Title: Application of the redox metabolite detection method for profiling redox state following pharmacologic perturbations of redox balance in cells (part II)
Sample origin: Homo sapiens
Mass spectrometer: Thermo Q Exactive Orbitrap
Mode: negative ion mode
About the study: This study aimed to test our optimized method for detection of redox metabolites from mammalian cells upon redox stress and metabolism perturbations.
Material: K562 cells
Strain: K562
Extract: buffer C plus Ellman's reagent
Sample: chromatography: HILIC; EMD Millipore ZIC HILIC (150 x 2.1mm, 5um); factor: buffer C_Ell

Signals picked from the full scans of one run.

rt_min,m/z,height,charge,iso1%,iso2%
11.45,402.012,3.1e5,1,9,-
11.45,219.563,2.2e5,-,-,-
11.45,400.994,2.1e5,1,12,-
11.45,135.971,2.0e5,-,-,-
11.45,295.885,1.3e5,-,-,-
11.45,427.006,6.2e4,-,-,-
11.45,580.960,5.8e4,-,-,-
11.45,482.263,5.8e4,1,32,-
11.47,282.963,1.4e5,-,-,-
11.49,744.088,4.0e5,1,27,-
11.49,361.019,1.3e5,-,-,-
11.49,402.922,8.9e4,-,-,-
11.51,440.133,3.0e5,1,26,-
11.51,353.009,1.0e5,1,28,-
11.53,241.060,1.9e5,-,-,-
11.53,149.009,1.2e5,-,-,-
11.53,304.945,1.2e5,-,-,-
11.53,289.068,1.0e5,-,-,-
11.53,206.031,7.4e4,-,-,-
11.53,206.968,7.2e4,-,-,-
11.53,348.956,5.7e4,-,-,-
11.53,220.064,5.6e4,-,-,-
11.56,220.900,1.1e5,-,-,-
11.56,135.036,8.2e4,-,-,-
11.56,321.055,7.7e4,-,-,-
11.58,643.120,1.8e5,1,28,-
11.60,149.009,2.8e5,-,-,-
11.60,336.888,1.6e5,-,-,-
11.60,395.024,1.4e5,1,14,-
11.60,434.865,1.0e5,-,-,-
11.64,152.989,2.4e5,-,-,-
11.64,192.920,6.4e4,-,-,-
11.64,136.962,5.8e4,-,-,-
11.66,367.053,1.9e5,-,-,-
11.67,146.046,2.5e5,-,-,-
11.67,198.918,1.7e5,-,-,-
11.67,118.952,1.7e5,-,-,-
11.67,338.067,1.5e5,-,-,-
11.67,158.944,1.2e5,-,-,-
11.67,190.036,8.8e4,-,-,-
11.67,102.056,7.5e4,-,-,-
11.69,465.983,2.0e5,-,-,-
11.71,224.916,7.7e4,-,-,-
11.71,385.063,7.0e4,-,-,-
11.71,260.893,6.9e4,-,-,-
11.71,456.847,6.5e4,-,-,-
11.71,243.472,6.4e4,-,-,-
11.75,199.969,9.2e5,-,-,-
11.75,374.998,6.9e5,1,10,3
11.75,343.008,2.2e5,-,-,-
11.75,205.036,1.9e5,-,-,-
11.75,112.988,1.5e5,-,-,-
11.75,201.965,7.8e4,-,-,-
11.75,143.035,6.4e4,-,-,-
11.75,219.015,6.0e4,-,-,-
11.75,341.052,5.8e4,-,-,-
11.75,197.999,5.8e4,-,-,-
11.75,187.025,5.8e4,-,-,-
11.76,359.003,3.3e5,1,10,-
11.78,305.069,5.6e5,-,-,-
11.78,562.949,2.1e5,1,15,10
11.78,236.024,1.7e5,1,13,-
11.78,244.953,1.2e5,-,-,-
11.78,409.100,7.6e4,1,9,-
11.78,239.140,6.0e4,-,-,-
11.80,334.958,7.1e5,1,8,-
11.80,633.130,2.2e5,1,22,-
11.80,286.934,8.8e4,-,-,-
11.80,264.952,8.5e4,-,-,-
11.82,452.083,2.2e5,1,20,-
11.82,197.977,1.4e5,-,-,-
11.82,148.965,1.0e5,-,-,-
11.82,225.538,7.8e4,-,-,-
11.82,156.943,6.9e4,-,-,-
11.82,709.126,6.9e4,-,-,-
11.82,731.107,6.5e4,-,-,-
11.84,617.155,1.3e5,1,22,15
11.84,305.571,1.2e5,-,-,-
11.84,279.036,6.0e4,-,-,-
11.85,588.077,5.3e5,1,16,5
11.85,377.014,5.2e5,1,11,3
11.85,179.020,2.7e5,-,-,-
11.85,265.020,1.4e5,-,-,-
11.85,313.004,9.9e4,-,-,-
11.85,293.534,9.0e4,2,20,-
11.85,275.089,8.1e4,-,-,-
11.85,122.968,7.1e4,-,-,-
11.85,347.003,6.0e4,-,-,-
11.85,328.990,5.8e4,-,-,-
11.87,352.969,1.5e5,-,-,-
11.89,91.022,8.1e5,-,-,-
11.89,208.947,8.3e4,-,-,-
11.93,273.002,1.3e5,-,-,-
11.93,252.960,1.2e5,-,-,-
11.93,186.965,1.1e5,-,-,-
11.93,526.911,1.0e5,1,38,-
11.93,561.913,9.6e4,-,-,-
11.93,300.950,9.2e4,-,-,-
11.93,100.988,7.5e4,-,-,-
11.93,338.005,7.4e4,-,-,-
11.93,610.905,7.0e4,-,-,-
11.93,158.925,6.2e4,-,-,-
11.95,261.073,4.2e5,1,14,-
11.95,550.922,6.6e4,-,-,-
11.96,264.943,5.4e5,-,-,-
11.96,520.908,3.6e5,1,12,-
11.96,493.947,3.4e5,2,34,-
11.96,247.057,2.3e5,1,10,-
11.96,176.927,1.4e5,-,-,-
11.96,370.970,1.2e5,-,-,-
11.96,501.935,1.1e5,-,-,-
11.96,618.887,1.1e5,-,-,-
11.96,542.890,7.4e4,-,-,-
11.96,512.924,6.8e4,-,-,-
11.96,243.018,6.3e4,-,-,-
11.96,542.929,5.8e4,-,-,-
11.98,275.018,8.1e5,1,7,3
11.98,282.953,5.0e5,-,-,-
11.98,323.029,2.5e5,1,10,-
11.98,229.047,8.7e4,-,-,-
11.98,496.989,8.0e4,-,-,-
11.98,553.925,7.1e4,2,35,-
12.00,251.962,9.9e5,2,24,-
12.00,91.022,8.6e5,-,-,-
12.00,372.986,4.4e5,1,7,-
12.00,272.992,4.0e5,1,12,8
12.00,306.998,3.3e5,-,-,-
12.00,194.937,3.0e5,-,-,-
12.00,304.982,2.4e5,-,-,-
12.00,392.904,1.7e5,-,-,-
12.00,111.020,1.6e5,-,-,-
12.00,415.956,1.4e5,-,-,-
12.00,204.999,1.3e5,-,-,-
12.00,482.925,1.1e5,-,-,-
12.00,624.894,1.1e5,-,-,-
12.00,988.914,8.5e4,-,-,-
12.00,302.967,6.1e4,-,-,-
12.02,492.933,1.8e5,-,-,-
12.02,482.990,8.0e4,-,-,-
12.02,522.942,6.6e4,1,33,-
12.04,602.916,4.6e5,-,-,-
12.04,442.018,4.3e5,1,15,4
12.04,618.878,1.6e5,-,-,-
12.04,966.937,1.3e5,-,-,-
12.04,603.901,8.8e4,-,-,-
12.04,359.990,6.5e4,-,-,-
12.06,268.997,2.3e5,-,-,-
12.07,138.971,6.8e5,-,-,-
12.07,118.942,5.8e5,-,-,-
12.07,290.968,3.2e5,1,10,-
12.07,174.938,1.3e5,-,-,-
12.07,580.930,1.2e5,1,16,-
12.07,722.864,1.2e5,-,-,-
12.07,300.945,8.6e4,-,-,-
12.07,200.994,8.0e4,-,-,-
12.07,539.985,6.7e4,-,-,-
12.07,185.082,6.2e4,-,-,-
12.07,604.896,5.8e4,-,-,-
12.07,338.855,5.6e4,-,-,-
12.09,232.884,6.7e4,-,-,-
12.11,176.917,4.5e5,-,-,-
12.11,195.927,3.9e5,-,-,-
12.11,336.859,3.3e5,-,-,-
12.11,98.964,3.2e5,-,-,-
12.11,330.842,2.5e5,-,-,-
12.11,97.960,2.5e5,-,-,-
12.11,96.963,2.4e5,-,-,-
12.11,218.905,1.9e5,-,-,-
12.11,152.918,1.5e5,-,-,-
12.11,388.936,1.3e5,-,-,-
12.11,314.865,1.0e5,-,-,-
12.11,96.956,9.3e4,-,-,-
12.11,456.808,8.4e4,-,-,-
12.11,79.957,6.4e4,-,-,-
12.11,942.909,5.7e4,-,-,-
12.13,314.877,1.1e5,-,-,-
12.13,437.960,6.3e4,-,-,-
12.15,106.996,5.1e5,-,-,-
12.15,85.030,4.5e5,-,-,-
12.15,168.991,4.0e5,-,-,-
12.15,556.908,2.7e5,1,9,9
12.15,340.994,2.3e5,-,-,-
12.15,241.012,6.7e4,-,-,-
12.16,676.860,8.1e4,-,-,-
12.18,436.957,7.7e5,-,-,-
12.18,73.030,2.8e5,-,-,-
12.18,259.023,2.4e5,-,-,-
12.18,579.946,2.0e5,1,14,-
12.18,186.005,1.5e5,-,-,-
12.18,96.964,1.5e5,-,-,-
12.18,578.889,8.8e4,-,-,-
12.18,232.875,5.8e4,-,-,-
12.20,458.938,3.9e5,1,9,2
12.22,288.987,7.5e5,1,4,5
12.22,212.989,1.6e5,-,-,-
12.22,142.015,8.8e4,-,-,-
12.22,294.994,7.2e4,-,-,-
12.22,231.000,6.0e4,-,-,-
12.24,310.969,1.2e5,-,-,-
12.25,91.022,8.6e5,-,-,-
